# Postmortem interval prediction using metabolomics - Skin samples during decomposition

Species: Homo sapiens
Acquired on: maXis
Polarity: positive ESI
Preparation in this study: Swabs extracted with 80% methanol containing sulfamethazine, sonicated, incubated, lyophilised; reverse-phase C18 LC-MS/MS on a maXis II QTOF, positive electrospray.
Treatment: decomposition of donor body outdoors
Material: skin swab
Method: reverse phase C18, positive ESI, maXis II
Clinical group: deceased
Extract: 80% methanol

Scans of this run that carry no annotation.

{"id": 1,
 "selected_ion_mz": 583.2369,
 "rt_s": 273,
 "mz": [161.1005, 173.1411, 201.1259, 267.1620, 307.1854, 337.0700, 337.1046, 403.1091, 403.1739, 463.1986, 464.1998, 523.2128, 524.2175, 525.2059, 580.3471, 581.2416, 581.3533, 583.2363],
 "intensity": [7, 5, 10, 8, 4, 7, 11, 4, 6, 10, 11, 14, 9, 5, 5, 8, 12, 100]}

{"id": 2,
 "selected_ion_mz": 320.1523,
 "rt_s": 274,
 "mz": [109.1047, 145.0701, 159.0642, 169.0410, 179.0851, 197.0988, 201.0935, 209.1343, 242.0762, 244.1721, 249.0930, 249.1563, 275.2153, 283.0380, 285.0697, 285.2038, 303.1585, 318.2178],
 "intensity": [97, 69, 62, 70, 42, 56, 53, 60, 100, 93, 51, 68, 44, 69, 53, 88, 65, 52]}

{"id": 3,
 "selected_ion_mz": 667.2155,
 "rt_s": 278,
 "mz": [79.0506, 107.0780, 165.0917, 179.1093, 265.1343, 337.0730, 337.1054, 338.1097, 341.0965, 350.2094, 351.2130, 353.0021, 353.0641, 353.0997, 353.2165, 354.1004, 407.2382, 408.2209],
 "intensity": [10, 9, 9, 10, 11, 24, 89, 15, 9, 11, 20, 10, 37, 100, 11, 37, 9, 9]}

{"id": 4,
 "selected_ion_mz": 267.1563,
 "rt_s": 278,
 "mz": [81.0719, 95.0857, 99.9869, 147.0886, 153.0954, 191.0546, 197.0084, 205.1218, 209.1291, 212.1048, 225.1277, 229.1335, 231.1285, 233.1405, 249.1451, 251.2002, 265.2464, 267.1543],
 "intensity": [9, 7, 8, 8, 7, 7, 7, 10, 6, 7, 9, 9, 6, 6, 9, 12, 8, 100]}

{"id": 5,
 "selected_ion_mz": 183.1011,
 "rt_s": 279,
 "mz": [93.0717, 99.0473, 115.0449, 120.0817, 141.9598, 165.0764, 183.1045],
 "intensity": [10, 19, 15, 14, 11, 10, 100]}

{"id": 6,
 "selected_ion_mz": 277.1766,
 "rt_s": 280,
 "mz": [135.0764, 135.1161, 150.8276, 161.1025, 162.0044, 203.0275, 205.1762, 218.1522, 233.1272, 241.2007, 243.1726, 259.0689, 259.2109, 262.9757, 275.0437, 275.2464, 277.1754],
 "intensity": [11, 8, 9, 13, 4, 10, 10, 8, 16, 13, 7, 6, 11, 5, 9, 20, 100]}

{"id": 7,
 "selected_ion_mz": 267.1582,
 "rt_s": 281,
 "mz": [99.0467, 99.0848, 105.0309, 111.1143, 125.0967, 149.1267, 161.0959, 207.1325, 227.1523, 233.1832, 235.0652, 245.0495, 248.1900, 249.1457, 249.1922, 251.1464, 251.2090],
 "intensity": [49, 52, 70, 67, 64, 79, 49, 53, 26, 46, 49, 46, 38, 57, 54, 68, 100]}

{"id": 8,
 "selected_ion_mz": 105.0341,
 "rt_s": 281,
 "mz": [105.0028, 105.0365],
 "intensity": [22, 100]}

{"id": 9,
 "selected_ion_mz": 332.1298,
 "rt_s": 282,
 "mz": [105.0345, 121.0291, 149.0596, 165.0541, 166.0567, 189.1129, 313.1966],
 "intensity": [5, 6, 73, 100, 12, 21, 9]}

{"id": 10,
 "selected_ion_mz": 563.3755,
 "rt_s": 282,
 "mz": [95.0482, 227.1217, 233.0900, 261.1020, 261.1174, 323.1870, 337.1031, 353.0974, 353.2063, 354.1032, 371.1519, 373.1552, 381.1830, 401.2159, 505.3203, 561.3000, 561.3375, 563.3695],
 "intensity": [3, 5, 5, 4, 5, 4, 7, 33, 5, 9, 4, 4, 4, 4, 4, 5, 15, 100]}

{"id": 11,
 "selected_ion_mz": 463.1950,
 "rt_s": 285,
 "mz": [149.0611, 149.0978, 160.0656, 177.0936, 233.0706, 249.1084, 261.1234, 269.1686, 274.1620, 283.1223, 289.1600, 347.0454, 347.1116, 347.1757, 443.2340, 461.1871, 461.2557, 463.1942],
 "intensity": [3, 3, 3, 3, 9, 3, 4, 3, 5, 3, 3, 3, 3, 4, 5, 4, 5, 100]}

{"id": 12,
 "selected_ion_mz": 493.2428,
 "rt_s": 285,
 "mz": [99.0413, 179.0406, 182.1194, 191.0732, 234.0742, 269.1366, 276.1628, 277.0677, 309.1595, 387.1706, 443.0874, 455.3079, 477.2885, 490.2699, 490.3138, 491.2148, 491.2600, 493.2376],
 "intensity": [6, 5, 6, 6, 6, 9, 6, 7, 7, 8, 6, 8, 8, 6, 8, 7, 17, 100]}

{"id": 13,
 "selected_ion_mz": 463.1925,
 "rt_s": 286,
 "mz": [155.1460, 159.1280, 171.1065, 197.1273, 209.1519, 233.0845, 259.1000, 261.1045, 262.1600, 347.1102, 348.1095, 363.1657, 365.2240, 425.2773, 444.2673, 461.1645, 461.2527, 463.1931],
 "intensity": [2, 2, 2, 2, 2, 6, 2, 6, 2, 11, 2, 2, 2, 2, 2, 3, 5, 100]}

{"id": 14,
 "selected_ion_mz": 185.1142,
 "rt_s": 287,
 "mz": [100.9780, 143.9757, 162.0080, 168.1045, 169.0400, 169.1245, 170.0378, 179.9729, 185.1126],
 "intensity": [12, 8, 13, 4, 10, 11, 7, 13, 100]}

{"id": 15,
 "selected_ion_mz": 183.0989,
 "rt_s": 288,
 "mz": [109.1023, 149.1348, 159.9752, 165.0933, 169.9891, 181.0032],
 "intensity": [90, 78, 75, 62, 100, 49]}

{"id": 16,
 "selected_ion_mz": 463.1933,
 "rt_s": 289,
 "mz": [107.0857, 135.1091, 227.1275, 233.0794, 243.0835, 245.0735, 261.0767, 269.1226, 289.1870, 293.0277, 293.1767, 342.1599, 347.0999, 348.1046, 403.2036, 457.1775, 461.2504, 463.1902],
 "intensity": [3, 3, 3, 4, 10, 3, 3, 5, 4, 3, 4, 3, 6, 3, 3, 4, 13, 100]}

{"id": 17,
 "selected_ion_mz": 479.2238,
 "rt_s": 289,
 "mz": [233.0788, 234.0829, 269.1403],
 "intensity": [100, 17, 14]}

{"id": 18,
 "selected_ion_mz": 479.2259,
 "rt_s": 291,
 "mz": [233.0771, 234.0745, 269.1394, 270.1275, 477.2233, 477.2897],
 "intensity": [100, 13, 18, 6, 4, 5]}

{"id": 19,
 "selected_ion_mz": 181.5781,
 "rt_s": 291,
 "mz": [150.9383, 157.9586, 159.9642],
 "intensity": [100, 76, 98]}

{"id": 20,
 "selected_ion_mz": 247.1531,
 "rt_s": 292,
 "mz": [89.0193, 105.0300, 107.0182, 122.1098, 139.1187, 145.0677, 145.0868, 151.0588, 167.0923, 171.0663, 173.0788, 174.0862, 177.0800, 191.0887, 192.0962, 207.0513, 215.0198, 229.1732],
 "intensity": [32, 22, 19, 33, 22, 19, 100, 22, 21, 22, 30, 31, 25, 18, 19, 18, 23, 17]}

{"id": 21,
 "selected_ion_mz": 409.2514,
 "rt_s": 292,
 "mz": [115.0402, 129.0138, 157.0832, 173.1226, 189.1118, 221.1187, 223.0831, 223.1408, 237.1234, 263.1744, 272.1262, 301.0500, 349.0976, 385.1854, 391.2224, 407.1728, 407.2343, 409.2546],
 "intensity": [8, 9, 10, 11, 11, 11, 8, 9, 11, 12, 9, 13, 12, 15, 11, 9, 18, 100]}

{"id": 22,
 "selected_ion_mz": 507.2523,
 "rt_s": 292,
 "mz": [120.0959, 179.1074, 193.1529, 233.0790, 261.1055, 262.0907, 262.1273, 267.1507, 269.0598, 269.1442, 279.1166, 305.1311, 337.1035, 415.1578, 487.2860, 489.3055, 505.2467, 505.2888],
 "intensity": [8, 8, 9, 9, 100, 17, 17, 20, 8, 20, 8, 9, 8, 9, 8, 8, 11, 17]}

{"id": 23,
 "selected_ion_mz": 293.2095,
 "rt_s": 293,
 "mz": [91.0515, 93.0751, 123.0721, 147.1165, 177.1274, 191.1422, 193.1916, 211.1422, 215.1541, 215.1897, 219.1376, 223.1501, 270.9861, 275.2051, 276.2006, 277.2136, 285.0647, 293.2051],
 "intensity": [10, 10, 11, 9, 13, 9, 11, 9, 12, 10, 10, 11, 9, 100, 11, 10, 14, 67]}

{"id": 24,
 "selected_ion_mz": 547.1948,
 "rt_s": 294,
 "mz": [233.0779, 261.1059, 335.1038, 337.1047, 338.1087],
 "intensity": [10, 8, 5, 100, 13]}

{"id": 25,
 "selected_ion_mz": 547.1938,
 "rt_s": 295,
 "mz": [233.0809, 234.0798, 335.0918, 335.1975, 337.1052, 338.1097, 545.3316],
 "intensity": [16, 4, 12, 4, 100, 18, 8]}

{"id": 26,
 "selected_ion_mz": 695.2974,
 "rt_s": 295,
 "mz": [95.0279, 125.0977, 160.1227, 169.0466, 173.0488, 194.0862, 239.1488, 337.1123, 337.2035, 351.2213, 365.1366, 379.1884, 379.2146, 409.2613, 575.2516, 635.2689, 693.3711, 695.2907],
 "intensity": [8, 7, 8, 7, 8, 7, 8, 7, 11, 14, 16, 9, 7, 10, 9, 27, 8, 100]}

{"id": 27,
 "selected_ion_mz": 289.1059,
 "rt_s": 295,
 "mz": [98.0714, 125.1016, 165.9903, 174.1194, 193.1926, 194.9026, 198.0614, 205.1546, 209.1415, 220.9319, 231.0594, 239.0949, 249.1922, 270.1591, 271.2060, 273.1563, 287.1094, 289.1070],
 "intensity": [12, 3, 7, 6, 11, 7, 9, 11, 13, 8, 7, 6, 3, 10, 9, 6, 7, 100]}

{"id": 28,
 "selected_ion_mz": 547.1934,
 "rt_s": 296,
 "mz": [227.1374, 233.0788, 234.0701, 245.1477, 335.0931, 337.1032, 338.1068, 339.1150, 545.3349],
 "intensity": [4, 22, 8, 5, 8, 100, 20, 6, 5]}

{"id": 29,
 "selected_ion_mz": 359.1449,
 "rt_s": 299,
 "mz": [99.0802, 107.0821, 157.0680, 163.0779, 181.1339, 188.0680, 191.0582, 203.1024, 208.9592, 227.0688, 237.1048, 247.0836, 285.0624, 285.1566, 315.2044, 340.2583, 341.1971, 359.1438],
 "intensity": [11, 14, 11, 53, 10, 12, 13, 12, 12, 10, 10, 12, 15, 10, 12, 10, 20, 100]}

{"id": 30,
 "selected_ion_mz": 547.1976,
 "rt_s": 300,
 "mz": [233.0758, 261.1022, 262.1153, 307.0967, 307.1897, 308.0913, 335.2223, 337.1025, 338.1020, 545.2490, 545.3063, 545.3525],
 "intensity": [22, 7, 4, 34, 7, 7, 7, 100, 17, 5, 7, 6]}

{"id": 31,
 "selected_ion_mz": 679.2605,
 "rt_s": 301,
 "mz": [335.2082, 337.1042, 338.1099, 363.1694, 365.0786, 365.1347, 366.0806, 366.1419, 677.4261],
 "intensity": [6, 65, 12, 5, 7, 100, 5, 17, 4]}

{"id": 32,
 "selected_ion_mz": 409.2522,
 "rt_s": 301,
 "mz": [110.0891, 149.0595, 150.0660, 175.1153, 184.0962, 221.1202, 233.0651, 269.1252, 269.1576, 281.0930, 362.2068, 373.2675, 391.2512, 407.0680, 407.1608, 407.2138, 407.2424, 409.2560],
 "intensity": [6, 10, 7, 7, 10, 8, 8, 9, 11, 7, 8, 6, 7, 6, 6, 22, 16, 100]}

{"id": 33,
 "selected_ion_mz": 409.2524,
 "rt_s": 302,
 "mz": [135.0720, 247.1056, 249.2205, 253.1342, 261.1003, 263.1934, 293.2139, 313.1803, 329.2344, 349.1356, 371.1099, 372.2803, 383.1834, 391.2066, 406.9883, 407.2049, 407.2436, 409.2555],
 "intensity": [10, 9, 10, 10, 21, 11, 16, 9, 8, 9, 10, 9, 9, 11, 9, 20, 27, 100]}

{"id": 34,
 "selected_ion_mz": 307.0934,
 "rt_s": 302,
 "mz": [97.0979, 111.0782, 119.0866, 125.0625, 133.9689, 151.1024, 199.0634, 203.1760, 225.1424, 233.1395, 272.1096, 289.1732, 291.1862, 304.1298, 305.0794, 305.1548, 305.2366, 307.0891],
 "intensity": [19, 15, 12, 12, 14, 11, 11, 14, 15, 11, 16, 11, 14, 13, 11, 11, 16, 100]}

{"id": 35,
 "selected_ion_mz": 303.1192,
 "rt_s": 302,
 "mz": [99.0782, 115.0411, 135.1075, 136.1111, 141.0802, 145.0834, 209.1961, 231.1915, 238.0750, 251.1846, 261.1092, 265.2068, 267.1800, 267.2317, 283.1768, 284.1593, 301.1510, 303.1221],
 "intensity": [7, 6, 7, 9, 6, 17, 7, 7, 7, 6, 6, 6, 7, 7, 8, 8, 6, 100]}

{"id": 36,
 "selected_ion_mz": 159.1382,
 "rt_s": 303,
 "mz": [83.0417, 89.0571, 103.0335, 103.0761, 104.0786, 108.0736, 121.1009, 134.0035, 139.0218, 159.1360],
 "intensity": [8, 40, 11, 34, 7, 14, 14, 14, 15, 100]}

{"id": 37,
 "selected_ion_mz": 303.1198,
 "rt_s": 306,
 "mz": [129.0178, 153.0908, 157.0733, 247.1914, 249.0497, 249.1832, 259.1992, 281.0319, 287.1700, 291.1716, 303.1218],
 "intensity": [11, 7, 5, 7, 8, 7, 2, 4, 6, 10, 100]}

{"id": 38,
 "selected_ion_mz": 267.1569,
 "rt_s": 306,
 "mz": [81.0279, 93.0345, 114.9498, 133.1006, 145.0540, 165.1100, 181.1986, 183.0982, 220.1873, 223.1316, 235.0089, 243.1745, 249.1560, 267.1557],
 "intensity": [8, 5, 8, 9, 6, 6, 8, 7, 6, 9, 5, 9, 15, 100]}

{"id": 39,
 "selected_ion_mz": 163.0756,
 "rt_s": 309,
 "mz": [89.0616, 91.0481, 101.0950, 105.0168, 105.0355, 105.0628, 106.0347, 107.0674, 163.0718],
 "intensity": [8, 8, 6, 6, 21, 2, 7, 11, 100]}

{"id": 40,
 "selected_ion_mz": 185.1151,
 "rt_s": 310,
 "mz": [107.0868, 121.0778, 124.0888, 169.1240, 185.1144],
 "intensity": [12, 13, 13, 11, 100]}

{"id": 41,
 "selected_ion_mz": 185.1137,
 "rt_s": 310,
 "mz": [85.0877, 99.0346, 136.9430, 137.1287, 163.1120, 163.9410, 181.1159, 185.1145],
 "intensity": [20, 21, 28, 17, 21, 20, 29, 100]}

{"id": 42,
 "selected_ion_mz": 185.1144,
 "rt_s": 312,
 "mz": [85.0779, 99.0757, 103.0789, 127.1132, 163.1143, 167.1140, 185.1158],
 "intensity": [14, 5, 6, 15, 19, 13, 100]}

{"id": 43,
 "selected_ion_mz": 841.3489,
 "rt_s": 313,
 "mz": [177.1000, 199.1042, 279.1729, 317.6874, 399.2105, 541.2277, 601.2502, 661.2528, 721.2404, 721.2906, 722.3103, 781.2444, 781.3032, 782.3013, 782.3373, 783.3430, 785.3851, 841.3446],
 "intensity": [5, 5, 7, 6, 6, 10, 7, 8, 6, 14, 9, 10, 26, 7, 6, 6, 6, 100]}

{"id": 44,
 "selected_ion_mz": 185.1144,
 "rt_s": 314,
 "mz": [144.1354, 167.0714, 185.1150],
 "intensity": [23, 6, 100]}

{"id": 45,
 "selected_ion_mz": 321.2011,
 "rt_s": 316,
 "mz": [121.0998, 127.1204, 139.0801, 145.0867, 158.0503, 175.0647, 177.0919, 191.0657, 199.1298, 234.0692, 237.1511, 245.0585, 259.1732, 285.0588, 303.1896, 319.1657, 319.2038, 319.2399],
 "intensity": [61, 71, 68, 100, 44, 69, 52, 54, 61, 50, 51, 46, 56, 58, 50, 62, 54, 43]}

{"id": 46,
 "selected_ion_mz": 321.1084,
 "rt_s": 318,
 "mz": [148.0790, 160.9626, 193.1209, 200.1236, 207.1274, 248.1473, 259.1237, 259.1661, 279.1578, 280.0919, 283.1187, 290.8829, 302.2312, 318.9432, 319.1751, 319.2254, 319.3011, 321.1099],
 "intensity": [6, 5, 5, 5, 8, 4, 4, 4, 5, 4, 4, 4, 4, 4, 5, 9, 28, 100]}

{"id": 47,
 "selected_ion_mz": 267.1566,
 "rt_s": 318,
 "mz": [96.0893, 99.0479, 109.0592, 131.9676, 150.0790, 165.0280, 167.1395, 169.1210, 217.0781, 222.0358, 223.1005, 239.1731, 244.0783, 249.1316, 251.1968, 265.1354, 265.1832, 267.1549],
 "intensity": [11, 15, 13, 14, 14, 12, 12, 13, 9, 7, 7, 8, 8, 8, 7, 8, 23, 100]}

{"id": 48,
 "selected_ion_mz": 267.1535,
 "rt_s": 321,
 "mz": [123.1142, 165.1090, 169.0523, 197.0186, 211.0529, 224.1375, 241.0464, 249.1404, 249.1818, 250.1185, 251.1622, 265.1556, 267.1531],
 "intensity": [7, 6, 3, 6, 4, 5, 5, 12, 9, 4, 4, 2, 100]}

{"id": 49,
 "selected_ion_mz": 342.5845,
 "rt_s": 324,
 "mz": [104.9906, 105.0337, 106.0354, 107.0879, 149.0587, 150.0548, 163.0777, 164.0842, 194.9780, 212.9713, 215.1260, 230.9763, 238.9893, 265.0187, 283.0280, 284.0237, 285.0168, 325.1973],
 "intensity": [7, 100, 9, 7, 72, 7, 48, 11, 10, 9, 7, 7, 15, 6, 80, 9, 8, 6]}

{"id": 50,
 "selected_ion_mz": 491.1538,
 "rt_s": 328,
 "mz": [105.0335, 106.0374, 149.0596, 160.9927, 267.0542, 285.0638, 334.0938, 335.0948, 371.0750, 389.0744, 389.0909, 475.1035, 476.1124],
 "intensity": [22, 4, 23, 7, 5, 9, 100, 12, 10, 4, 4, 22, 7]}

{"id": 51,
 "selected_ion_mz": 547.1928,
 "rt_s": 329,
 "mz": [233.0760, 337.1039, 338.1056, 339.1017],
 "intensity": [11, 100, 19, 5]}

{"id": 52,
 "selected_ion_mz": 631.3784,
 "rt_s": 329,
 "mz": [149.0536, 150.0623, 207.0867, 227.1243, 263.2149, 281.2433, 311.2343, 315.1175, 317.2148, 318.2936, 320.1595, 335.1857, 337.1022, 415.2409, 423.2353, 441.2427, 593.3179, 611.3327],
 "intensity": [100, 34, 23, 50, 22, 24, 23, 89, 34, 24, 22, 21, 89, 32, 36, 43, 21, 25]}

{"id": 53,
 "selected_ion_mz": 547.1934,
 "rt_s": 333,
 "mz": [233.0778, 234.0807, 337.1051, 338.1078, 339.2506, 545.3336],
 "intensity": [22, 6, 100, 16, 4, 4]}

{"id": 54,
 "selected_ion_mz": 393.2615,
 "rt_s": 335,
 "mz": [163.0807, 165.0554, 197.0629, 231.1438, 233.0624, 235.1248, 249.1881, 263.1339, 267.0640, 290.2689, 291.1416, 307.1530, 335.1781, 359.2604, 377.2716, 391.2117, 391.2451, 393.2586],
 "intensity": [31, 20, 18, 17, 14, 17, 13, 15, 14, 15, 15, 21, 14, 16, 15, 21, 59, 100]}

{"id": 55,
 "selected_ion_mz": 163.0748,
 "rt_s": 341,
 "mz": [91.0516, 105.0336, 119.0459, 163.0719],
 "intensity": [7, 19, 7, 100]}

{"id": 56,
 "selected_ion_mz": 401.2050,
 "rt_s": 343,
 "mz": [95.0834, 125.0997, 149.0643, 152.1435, 173.1248, 188.1200, 197.0115, 212.9814, 241.1431, 267.0353, 271.0859, 273.0950, 289.0799, 327.2322, 345.1089, 399.0674, 399.3024, 401.2041],
 "intensity": [7, 5, 4, 5, 6, 3, 4, 3, 4, 6, 5, 4, 8, 4, 12, 5, 4, 100]}

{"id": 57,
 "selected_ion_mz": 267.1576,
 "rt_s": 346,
 "mz": [95.0860, 97.0910, 98.9876, 111.1118, 123.0552, 139.1151, 165.1371, 181.0947, 205.1633, 205.1884, 211.1007, 215.0180, 232.1805, 249.1476, 251.1931, 265.1789, 265.2154, 267.1558],
 "intensity": [17, 10, 15, 7, 15, 9, 7, 9, 8, 12, 8, 9, 8, 11, 11, 8, 9, 100]}

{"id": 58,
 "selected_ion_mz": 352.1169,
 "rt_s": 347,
 "mz": [99.0831, 151.0997, 159.1060, 173.1226, 175.1077, 189.1100, 197.1438, 227.1209, 239.1573, 245.1480, 265.2011, 277.2069, 277.2246, 327.1705, 331.3220, 335.2034, 345.1891, 350.1639],
 "intensity": [62, 58, 55, 73, 56, 100, 94, 78, 96, 61, 53, 79, 65, 97, 53, 69, 66, 77]}

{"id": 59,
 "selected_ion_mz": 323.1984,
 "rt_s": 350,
 "mz": [109.0068, 136.9819, 136.9974, 139.1088, 187.1482, 193.0632, 211.0443, 211.0735, 239.1197, 247.2402, 253.1367, 265.2356, 267.1340, 268.1339, 305.1283, 305.2196, 321.2094, 321.2434],
 "intensity": [11, 32, 29, 12, 14, 22, 10, 100, 15, 10, 10, 12, 95, 18, 11, 18, 11, 16]}

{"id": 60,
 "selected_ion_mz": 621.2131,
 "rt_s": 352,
 "mz": [161.1195, 163.1176, 177.0819, 178.1233, 199.1253, 229.9314, 245.0632, 261.1092, 283.1861, 295.2239, 307.0941, 307.2177, 309.2034, 337.1062, 338.1059, 389.2234, 619.3289, 619.3858],
 "intensity": [5, 4, 5, 5, 5, 5, 5, 6, 4, 7, 5, 10, 5, 100, 28, 4, 6, 5]}

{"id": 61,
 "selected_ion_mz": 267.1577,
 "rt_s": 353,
 "mz": [109.0650, 147.1166, 181.1255, 189.1627, 212.1211, 213.0638, 243.1214, 249.1284, 249.2578, 251.1744, 265.1301, 267.1559],
 "intensity": [11, 11, 9, 9, 9, 7, 6, 6, 3, 8, 6, 100]}

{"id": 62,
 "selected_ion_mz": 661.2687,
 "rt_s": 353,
 "mz": [291.0962, 319.2308, 337.0453, 337.1030, 338.0747, 338.1086, 345.1891, 346.1854, 347.1028, 347.1577, 348.1488, 349.1842, 349.2072, 365.1338, 366.1478, 451.2760, 647.4278, 659.3035],
 "intensity": [16, 8, 7, 43, 8, 9, 20, 8, 17, 100, 16, 10, 11, 40, 16, 8, 7, 8]}

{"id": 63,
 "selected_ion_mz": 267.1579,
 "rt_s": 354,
 "mz": [149.0599, 155.0502, 173.0904, 197.0054, 224.1962, 231.2190, 233.1475, 245.0733, 249.1016, 249.1779, 249.2249, 251.1802, 265.2028, 267.1554],
 "intensity": [8, 11, 10, 7, 7, 5, 5, 6, 7, 7, 6, 7, 8, 100]}

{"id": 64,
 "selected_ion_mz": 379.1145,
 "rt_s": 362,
 "mz": [105.0192, 105.0354, 163.0754, 164.0580, 164.0844, 179.0612, 203.1350, 205.0745, 234.0851, 279.1613, 293.1477, 300.0493, 301.2152, 333.0571, 345.1397, 345.2134, 346.2708, 377.2283],
 "intensity": [9, 38, 100, 12, 20, 14, 8, 9, 8, 10, 11, 11, 11, 9, 14, 16, 9, 9]}

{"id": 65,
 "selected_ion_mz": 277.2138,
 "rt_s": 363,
 "mz": [95.0765, 107.0853, 135.0956, 149.1358, 151.1148, 159.1095, 163.1443, 165.1487, 179.1125, 179.1476, 180.1413, 185.1413, 189.1717, 231.0983, 234.1303, 249.2146, 255.0445, 277.2117],
 "intensity": [11, 21, 10, 8, 11, 12, 21, 11, 12, 45, 13, 11, 9, 9, 12, 9, 11, 100]}

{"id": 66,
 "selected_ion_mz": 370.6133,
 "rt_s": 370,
 "mz": [87.0433, 105.0357, 106.0365, 163.0748, 164.0807, 172.0797, 182.0957, 193.0184, 199.1258, 231.0660, 255.0110, 269.1080, 309.0882, 311.0539, 317.0107, 352.2601, 357.0489, 368.1427],
 "intensity": [7, 88, 10, 100, 30, 7, 7, 6, 6, 6, 7, 9, 7, 15, 8, 7, 8, 19]}

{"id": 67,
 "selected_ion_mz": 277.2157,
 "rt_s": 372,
 "mz": [93.0529, 105.0263, 109.1046, 137.1273, 151.1106, 153.0951, 159.1026, 161.1335, 165.1338, 169.1292, 177.1298, 197.0029, 203.1307, 203.1849, 221.1516, 236.1705, 241.1705, 277.2119],
 "intensity": [19, 13, 18, 13, 13, 11, 16, 15, 15, 17, 9, 12, 12, 11, 14, 16, 15, 100]}

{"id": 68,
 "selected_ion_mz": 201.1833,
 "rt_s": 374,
 "mz": [89.0592, 95.0744, 101.0626, 103.0743, 109.1036, 115.0717, 117.0895, 121.0821, 159.1249, 164.1521, 165.1182, 201.1824],
 "intensity": [5, 5, 2, 9, 3, 2, 4, 2, 2, 1, 3, 100]}

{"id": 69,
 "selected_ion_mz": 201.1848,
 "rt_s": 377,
 "mz": [83.0733, 89.0611, 93.0736, 95.0794, 97.1024, 101.0627, 103.0694, 109.1009, 111.0835, 117.0894, 121.1017, 163.1541, 184.1355],
 "intensity": [100, 75, 62, 86, 54, 45, 91, 57, 39, 84, 66, 53, 45]}

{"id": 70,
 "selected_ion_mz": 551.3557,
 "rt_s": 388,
 "mz": [89.0358, 210.1219, 233.0717, 248.1448, 265.1685, 269.2472, 283.1786, 287.1357, 338.1141, 363.1483, 371.2200, 427.2699, 429.2963, 549.3063, 549.3453, 549.3727, 549.4102, 551.3540],
 "intensity": [4, 4, 4, 3, 5, 4, 6, 5, 5, 4, 4, 4, 4, 6, 6, 5, 4, 100]}

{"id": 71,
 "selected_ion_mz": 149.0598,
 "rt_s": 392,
 "mz": [105.0336, 149.0589],
 "intensity": [43, 100]}

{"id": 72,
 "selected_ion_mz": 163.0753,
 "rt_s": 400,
 "mz": [105.0039, 105.0334],
 "intensity": [24, 100]}

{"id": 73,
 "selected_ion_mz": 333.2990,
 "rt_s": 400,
 "mz": [85.0916, 99.1190, 105.0311, 113.1350, 133.0724, 149.0597, 151.0980, 152.0987, 157.0581, 165.0480, 225.0950, 240.2652, 241.2645, 267.0325, 287.2372, 316.1812, 331.2448, 333.2954],
 "intensity": [13, 29, 15, 28, 17, 53, 100, 14, 13, 12, 10, 27, 14, 16, 12, 10, 15, 93]}

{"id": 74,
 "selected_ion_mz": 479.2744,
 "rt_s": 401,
 "mz": [136.9984, 191.0075, 193.0594, 200.9944, 219.0048, 220.0018, 237.0163, 275.0699, 293.0778, 349.1408, 405.1541, 405.2021, 406.2043, 423.2178, 424.2194, 465.3746, 477.3098, 479.2753],
 "intensity": [24, 14, 7, 12, 100, 7, 17, 16, 14, 30, 6, 29, 6, 17, 5, 10, 5, 85]}
